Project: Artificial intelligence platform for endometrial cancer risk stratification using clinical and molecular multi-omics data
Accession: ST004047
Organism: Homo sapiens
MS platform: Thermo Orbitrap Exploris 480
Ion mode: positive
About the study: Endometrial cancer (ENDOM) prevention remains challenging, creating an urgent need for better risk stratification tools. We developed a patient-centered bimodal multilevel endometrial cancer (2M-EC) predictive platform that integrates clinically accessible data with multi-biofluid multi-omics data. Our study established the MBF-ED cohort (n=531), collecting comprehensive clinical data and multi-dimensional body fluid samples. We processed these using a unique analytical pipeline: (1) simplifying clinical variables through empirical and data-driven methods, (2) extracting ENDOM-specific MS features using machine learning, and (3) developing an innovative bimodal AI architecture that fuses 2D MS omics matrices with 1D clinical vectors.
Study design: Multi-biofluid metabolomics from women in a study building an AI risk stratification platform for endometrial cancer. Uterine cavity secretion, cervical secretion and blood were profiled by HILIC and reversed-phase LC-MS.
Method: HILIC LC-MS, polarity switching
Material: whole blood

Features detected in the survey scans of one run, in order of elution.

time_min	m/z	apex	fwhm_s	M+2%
0.32	83.060	4.8e5	18	-
0.37	429.373	2.2e6	3	-
0.37	430.379	1.6e6	3	-
0.37	161.060	4.8e5	3	-
0.38	203.001	4.2e6	3	4
0.38	123.044	2.4e6	3	-
0.38	203.070	1.6e6	3	-
0.38	380.116	1.2e6	3	-
0.38	271.060	9.5e5	3	-
0.38	301.038	5.9e5	3	-
0.38	173.060	5.8e5	5	-
0.38	259.097	4.9e5	2	-
0.39	354.100	4.3e6	3	-
0.39	520.433	3.8e6	3	-
0.39	548.428	3.0e6	3	-
0.39	255.065	2.2e6	3	-
0.39	274.144	1.4e6	4	-
0.39	646.395	1.4e6	3	-
0.39	339.053	1.2e6	3	-
0.39	538.444	7.1e5	3	-
0.39	321.184	5.5e5	5	-
0.39	323.058	5.4e5	3	-
0.39	257.080	5.3e5	3	-
0.39	379.084	4.6e5	3	-
0.40	520.355	5.9e6	3	7
0.40	419.234	5.2e6	3	-
0.40	363.172	4.5e6	3	-
0.40	217.086	3.1e6	3	-
0.40	251.047	2.3e6	3	-
0.40	275.092	1.9e6	3	-
0.40	587.207	1.7e6	3	-
0.40	307.109	1.4e6	3	-
0.40	548.386	1.2e6	3	-
0.40	187.075	1.0e6	3	-
0.40	492.323	1.0e6	3	-
0.40	315.053	9.0e5	3	-
0.40	632.264	8.3e5	3	28
0.40	243.102	6.8e5	3	-
0.40	285.043	6.6e5	3	-
0.40	406.233	6.5e5	3	-
0.40	335.200	6.4e5	5	-
0.40	394.132	5.9e5	3	-
0.40	185.060	5.6e5	5	-
0.40	569.159	5.2e5	3	-
0.40	492.365	5.1e5	3	-
0.40	604.233	5.1e5	3	-
0.40	357.136	4.7e5	3	-
0.41	175.075	1.8e6	3	-
0.41	319.284	1.2e6	3	-
0.41	205.086	9.0e5	4	-
0.41	189.091	8.5e5	3	-
0.41	364.342	5.3e5	5	-
0.41	157.065	5.1e5	4	-
0.42	368.149	5.7e6	3	-
0.42	188.071	4.6e6	3	-
0.42	235.097	2.6e6	3	-
0.42	350.138	2.1e6	3	-
0.42	390.131	2.1e6	3	-
0.42	434.090	1.4e6	3	-
0.42	160.076	9.1e5	2	-
0.42	430.095	8.4e5	2	-
0.42	96.044	8.4e5	3	-
0.42	354.133	7.6e5	2	-
0.42	332.128	7.4e5	2	-
0.42	215.978	6.2e5	3	-
0.42	288.160	5.6e5	3	-
0.42	391.342	5.1e5	3	-
0.42	365.320	5.0e5	5	-
0.42	320.128	4.9e5	2	-
0.42	463.287	4.9e5	4	-
0.43	331.263	2.4e6	3	-
0.43	464.371	1.9e6	3	-
0.43	353.178	1.5e6	3	-
0.43	363.311	1.4e6	3	-
0.43	213.164	1.3e6	3	-
0.43	110.060	1.1e6	3	-
0.43	408.368	1.0e6	3	-
0.43	133.052	9.8e5	3	-
0.43	197.133	7.6e5	3	-
0.43	381.315	6.0e5	4	-
0.43	532.354	5.4e5	3	-
0.43	339.216	4.7e5	3	-
0.44	255.211	5.2e6	3	-
0.44	273.222	1.6e6	3	-
0.44	452.394	1.4e6	3	-
0.44	407.337	5.4e5	3	-
0.44	480.425	5.1e5	3	-
0.45	283.242	9.0e5	5	-
0.45	273.955	7.1e5	5	-
0.45	431.126	5.5e5	3	-
0.45	429.110	4.9e5	4	-
0.47	496.420	1.3e6	3	-
0.47	468.389	1.1e6	3	-
0.47	471.894	7.0e5	3	-
0.47	257.981	6.8e5	3	-
0.48	472.436	5.8e6	3	-
0.48	495.265	5.4e6	3	-
0.48	73.718	4.6e6	3	-
0.48	73.829	2.4e6	3	-
0.48	680.480	2.1e6	3	-
0.48	851.251	1.3e6	3	-
0.48	776.231	1.3e6	3	54
0.48	850.251	1.2e6	3	-
0.48	359.028	1.0e6	3	-
0.48	460.333	9.5e5	3	-
0.48	335.022	9.1e5	3	-
0.48	924.269	8.6e5	3	-
0.48	451.366	7.7e5	3	-
0.48	78.724	6.7e5	3	-
0.48	259.170	5.7e5	6	-
0.49	185.117	3.7e6	3	-
0.49	465.334	3.3e6	3	-
0.49	564.396	2.5e6	3	-
0.49	299.062	2.4e6	3	-
0.49	153.091	2.0e6	3	-
0.49	604.497	1.9e6	3	-
0.49	97.065	1.9e6	6	-
0.49	337.274	1.9e6	3	-
0.49	536.165	1.7e6	3	31
0.49	311.222	1.7e6	3	-
0.49	149.096	1.4e6	5	-
0.49	617.514	1.2e6	3	-
0.49	83.049	1.2e6	7	-
0.49	702.213	1.2e6	3	-
0.49	157.122	1.2e6	3	-
0.49	167.107	1.1e6	5	-
0.49	503.107	9.9e5	3	-
0.49	339.289	9.2e5	3	-
0.49	308.026	7.7e5	3	-
0.49	613.482	7.6e5	3	-
0.49	599.503	7.2e5	3	-
0.49	199.096	6.7e5	3	-
0.49	639.497	6.6e5	3	-
0.49	701.408	6.4e5	3	-
0.49	297.242	5.6e5	2	-
0.49	665.514	5.0e5	3	-
0.50	355.070	5.7e6	3	15
0.50	553.389	5.1e6	3	-
0.50	371.101	4.5e6	3	-
0.50	566.438	4.0e6	3	-
0.50	127.112	3.4e6	3	-
0.50	391.284	2.8e6	3	-
0.50	345.209	2.8e6	4	-
0.50	576.465	2.7e6	3	-
0.50	181.086	2.3e6	3	-
0.50	443.373	2.3e6	3	-
0.50	569.363	2.3e6	3	-
0.50	472.363	2.1e6	3	-
0.50	615.498	2.1e6	3	-
0.50	125.096	2.0e6	5	-
0.50	223.064	2.0e6	4	-
0.50	429.088	1.9e6	4	-
0.50	534.407	1.8e6	3	-
0.50	463.339	1.7e6	3	-
0.50	363.268	1.4e6	3	-
0.50	248.059	1.3e6	3	-
0.50	445.120	1.2e6	3	-
0.50	431.352	1.1e6	3	-
0.50	417.255	1.1e6	3	-
0.50	203.086	1.0e6	2	-
0.50	479.313	9.0e5	3	-
0.50	407.385	8.4e5	3	-
0.50	225.043	7.1e5	3	-
0.50	446.120	6.7e5	3	-
0.50	273.188	5.4e5	3	-
0.50	490.389	4.9e5	3	-
0.51	550.414	5.8e6	3	-
0.51	433.177	4.5e6	2	-
0.51	450.300	4.3e6	3	-
0.51	439.341	4.0e6	3	-
0.51	325.227	3.8e6	2	-
0.51	445.367	3.1e6	3	-
0.51	581.398	3.0e6	4	-
0.51	570.309	2.8e6	3	-
0.51	351.323	2.7e6	3	-
0.51	510.376	2.5e6	3	-
0.51	165.091	2.1e6	5	-
0.51	548.401	1.9e6	4	-
0.51	447.382	1.7e6	5	-
0.51	547.397	1.7e6	3	-
0.51	428.363	1.6e6	3	-
0.51	255.186	1.6e6	4	-
0.51	434.268	1.6e6	4	-
0.51	260.238	1.5e6	2	-
0.51	312.326	1.4e6	3	-
0.51	203.143	1.3e6	5	-
0.51	98.984	1.2e6	3	-
0.51	269.227	1.1e6	5	-
0.51	599.409	1.0e6	5	-
0.51	463.376	1.0e6	4	-
0.51	283.206	1.0e6	3	-
0.51	563.388	8.7e5	4	-
0.51	383.330	8.6e5	3	-
0.51	600.413	8.5e5	5	-
0.51	185.132	7.0e5	12	-
0.51	361.252	6.7e5	4	-
0.51	169.170	6.7e5	3	-
0.51	183.117	6.7e5	3	-
0.52	398.241	5.8e6	2	-
0.52	392.254	4.8e6	3	-
